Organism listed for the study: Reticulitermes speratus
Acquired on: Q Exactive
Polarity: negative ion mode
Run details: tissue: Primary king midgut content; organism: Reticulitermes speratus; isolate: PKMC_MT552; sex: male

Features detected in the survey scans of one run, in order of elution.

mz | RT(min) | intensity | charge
315.965 | 28.50 | 1.4e4 | -
838.510 | 28.52 | 2.9e4 | 1
395.865 | 28.52 | 1.9e4 | -
521.775 | 28.52 | 1.5e4 | -
440.792 | 28.55 | 2.0e4 | -
523.850 | 28.58 | 2.0e4 | -
459.805 | 28.58 | 1.5e4 | -
573.790 | 28.63 | 1.6e4 | -
437.990 | 28.63 | 1.5e4 | -
355.322 | 28.69 | 3.3e4 | 1
475.849 | 28.72 | 1.7e4 | -
424.911 | 28.75 | 1.6e4 | -
452.847 | 28.75 | 1.6e4 | -
521.810 | 28.77 | 2.2e4 | -
351.942 | 28.77 | 1.8e4 | -
523.776 | 28.77 | 1.5e4 | -
508.874 | 28.83 | 2.6e4 | -
607.812 | 28.83 | 1.9e4 | -
266.952 | 28.83 | 1.7e4 | -
286.970 | 28.86 | 4.2e4 | -
494.302 | 28.86 | 2.0e4 | -
555.799 | 28.86 | 1.9e4 | -
579.805 | 28.86 | 1.5e4 | -
551.216 | 28.89 | 4.4e4 | -
495.299 | 28.89 | 4.2e4 | 1
468.282 | 28.89 | 4.1e4 | -
646.197 | 28.89 | 3.8e4 | -
610.266 | 28.89 | 2.6e4 | 1
480.852 | 28.89 | 1.6e4 | -
586.185 | 28.92 | 3.3e4 | -
636.168 | 28.92 | 2.0e4 | -
283.929 | 28.92 | 1.9e4 | -
550.798 | 28.92 | 1.9e4 | -
368.889 | 28.92 | 1.8e4 | -
459.805 | 28.92 | 1.7e4 | -
506.905 | 28.92 | 1.6e4 | -
270.891 | 28.92 | 1.5e4 | -
346.873 | 28.92 | 1.5e4 | -
322.988 | 28.92 | 1.5e4 | -
479.167 | 28.95 | 4.0e4 | -
495.318 | 28.95 | 3.3e4 | 1
539.265 | 28.95 | 3.2e4 | -
617.243 | 28.95 | 2.7e4 | -
309.861 | 28.95 | 1.7e4 | -
348.870 | 28.95 | 1.6e4 | -
323.910 | 28.95 | 1.5e4 | -
446.905 | 28.97 | 2.8e4 | -
602.794 | 28.97 | 1.8e4 | -
476.831 | 28.97 | 1.7e4 | -
233.993 | 28.97 | 1.5e4 | -
492.856 | 28.97 | 1.5e4 | -
358.921 | 29.01 | 2.2e4 | -
507.801 | 29.01 | 1.9e4 | -
475.849 | 29.01 | 1.7e4 | -
526.847 | 29.01 | 1.4e4 | -
523.776 | 29.04 | 1.4e4 | -
535.806 | 29.07 | 1.7e4 | -
380.900 | 29.07 | 1.5e4 | -
330.899 | 29.10 | 2.3e4 | -
257.960 | 29.20 | 1.8e4 | -
374.846 | 29.23 | 1.6e4 | -
273.893 | 29.23 | 1.5e4 | -
351.942 | 29.26 | 2.0e4 | -
556.796 | 29.26 | 1.8e4 | -
443.866 | 29.34 | 1.7e4 | -
248.900 | 29.37 | 2.5e4 | -
445.832 | 29.37 | 1.7e4 | -
703.263 | 29.37 | 1.7e4 | -
408.895 | 29.37 | 1.5e4 | -
719.535 | 29.39 | 2.4e4 | -
306.910 | 29.39 | 1.5e4 | -
857.518 | 29.49 | 3.8e4 | 1
316.948 | 29.52 | 2.6e4 | -
404.918 | 29.52 | 1.5e4 | -
343.124 | 29.52 | 1.4e4 | -
257.954 | 29.55 | 3.4e4 | -
475.812 | 29.55 | 1.6e4 | -
364.870 | 29.55 | 1.5e4 | -
221.946 | 29.55 | 1.5e4 | -
430.886 | 29.61 | 1.7e4 | -
492.806 | 29.64 | 2.1e4 | -
309.861 | 29.64 | 1.6e4 | -
427.857 | 29.67 | 2.0e4 | -
371.148 | 29.67 | 1.7e4 | -
463.328 | 29.70 | 3.1e4 | 1
374.896 | 29.72 | 1.4e4 | -
442.883 | 29.75 | 2.1e4 | -
348.859 | 29.81 | 4.1e4 | -
350.858 | 29.81 | 3.5e4 | -
432.820 | 29.81 | 2.2e4 | -
429.877 | 29.81 | 1.7e4 | -
511.819 | 29.81 | 1.5e4 | -
517.833 | 29.85 | 3.4e4 | -
459.806 | 29.85 | 1.6e4 | -
336.859 | 29.88 | 4.3e4 | -
571.316 | 29.88 | 2.3e4 | -
426.909 | 29.88 | 1.8e4 | -
259.934 | 29.88 | 1.7e4 | -
521.774 | 29.88 | 1.7e4 | -
698.911 | 29.88 | 1.5e4 | -
556.796 | 29.91 | 2.7e4 | -
369.922 | 29.91 | 1.8e4 | -
309.857 | 29.94 | 2.4e4 | -
358.851 | 30.02 | 1.5e4 | -
521.214 | 30.05 | 1.7e4 | -
547.154 | 30.05 | 1.5e4 | -
370.931 | 30.10 | 2.1e4 | -
542.823 | 30.10 | 2.0e4 | -
343.894 | 30.10 | 1.7e4 | -
303.939 | 30.10 | 1.6e4 | -
289.938 | 30.10 | 1.5e4 | -
426.839 | 30.15 | 4.1e4 | -
404.847 | 30.15 | 4.1e4 | -
450.844 | 30.15 | 3.5e4 | -
437.814 | 30.15 | 2.4e4 | -
384.863 | 30.15 | 2.4e4 | -
309.861 | 30.15 | 1.7e4 | -
566.773 | 30.15 | 1.7e4 | -
274.890 | 30.15 | 1.6e4 | -
610.811 | 30.18 | 1.7e4 | -
520.777 | 30.18 | 1.5e4 | -
535.806 | 30.21 | 1.6e4 | -
369.906 | 30.21 | 1.5e4 | -
424.911 | 30.27 | 1.5e4 | -
546.841 | 30.29 | 3.2e4 | -
343.045 | 30.29 | 1.6e4 | -
248.888 | 30.29 | 1.4e4 | -
693.472 | 30.32 | 2.4e4 | -
476.831 | 30.32 | 1.8e4 | -
369.338 | 30.34 | 3.7e4 | -
443.831 | 30.34 | 3.0e4 | -
411.882 | 30.34 | 1.8e4 | -
332.861 | 30.34 | 1.5e4 | -
570.844 | 30.41 | 1.5e4 | -
309.857 | 30.46 | 2.1e4 | -
698.911 | 30.46 | 1.6e4 | -
443.866 | 30.46 | 1.5e4 | -
307.898 | 30.50 | 1.5e4 | -
496.826 | 30.50 | 1.5e4 | -
380.900 | 30.50 | 1.4e4 | -
254.906 | 30.53 | 1.5e4 | -
774.530 | 30.62 | 2.5e4 | -
558.796 | 30.62 | 1.6e4 | -
660.709 | 30.64 | 4.2e4 | -
297.153 | 30.64 | 1.9e4 | -
509.799 | 30.64 | 1.7e4 | -
440.792 | 30.64 | 1.7e4 | -
634.762 | 30.64 | 1.6e4 | -
318.891 | 30.66 | 1.9e4 | -
404.847 | 30.69 | 3.7e4 | -
556.797 | 30.69 | 3.5e4 | -
278.903 | 30.69 | 3.0e4 | -
521.776 | 30.69 | 2.7e4 | -
534.804 | 30.69 | 2.6e4 | -
349.867 | 30.69 | 2.3e4 | -
305.861 | 30.69 | 2.0e4 | -
462.806 | 30.69 | 1.9e4 | -
536.807 | 30.69 | 1.8e4 | -
459.805 | 30.69 | 1.7e4 | -
428.838 | 30.69 | 1.7e4 | -
437.815 | 30.69 | 1.7e4 | -
274.890 | 30.69 | 1.6e4 | -
490.809 | 30.72 | 1.9e4 | -
400.836 | 30.72 | 1.8e4 | -
442.883 | 30.75 | 1.5e4 | -
657.498 | 30.78 | 1.9e4 | -
401.882 | 30.78 | 1.5e4 | -
614.828 | 30.80 | 1.4e4 | -
375.878 | 30.84 | 3.3e4 | -
460.857 | 30.84 | 1.6e4 | -
226.966 | 30.86 | 2.4e4 | -
698.911 | 30.86 | 1.4e4 | -
511.819 | 30.86 | 1.4e4 | -
452.849 | 30.90 | 1.6e4 | -
617.503 | 30.93 | 2.4e4 | -
305.918 | 30.93 | 2.3e4 | -
495.844 | 30.93 | 1.5e4 | -
346.873 | 30.93 | 1.5e4 | -
550.798 | 30.96 | 1.4e4 | -
309.861 | 30.98 | 1.9e4 | -
424.869 | 30.98 | 1.7e4 | -
675.508 | 31.01 | 4.0e4 | 1
525.310 | 31.10 | 2.8e4 | -
432.856 | 31.10 | 1.8e4 | -
745.550 | 31.16 | 3.3e4 | 1
943.495 | 31.16 | 2.4e4 | -
355.101 | 31.16 | 1.8e4 | -
686.477 | 31.19 | 2.0e4 | -
629.503 | 31.19 | 1.8e4 | -
448.831 | 31.23 | 1.9e4 | -
927.521 | 31.26 | 4.1e4 | -
878.576 | 31.26 | 3.4e4 | 1
257.960 | 31.26 | 1.5e4 | -
800.545 | 31.28 | 4.0e4 | 1
674.477 | 31.31 | 1.9e4 | -
539.265 | 31.31 | 1.7e4 | -
332.861 | 31.31 | 1.6e4 | -
309.861 | 31.33 | 2.0e4 | -
264.874 | 31.35 | 1.8e4 | -
249.150 | 31.38 | 1.6e4 | -
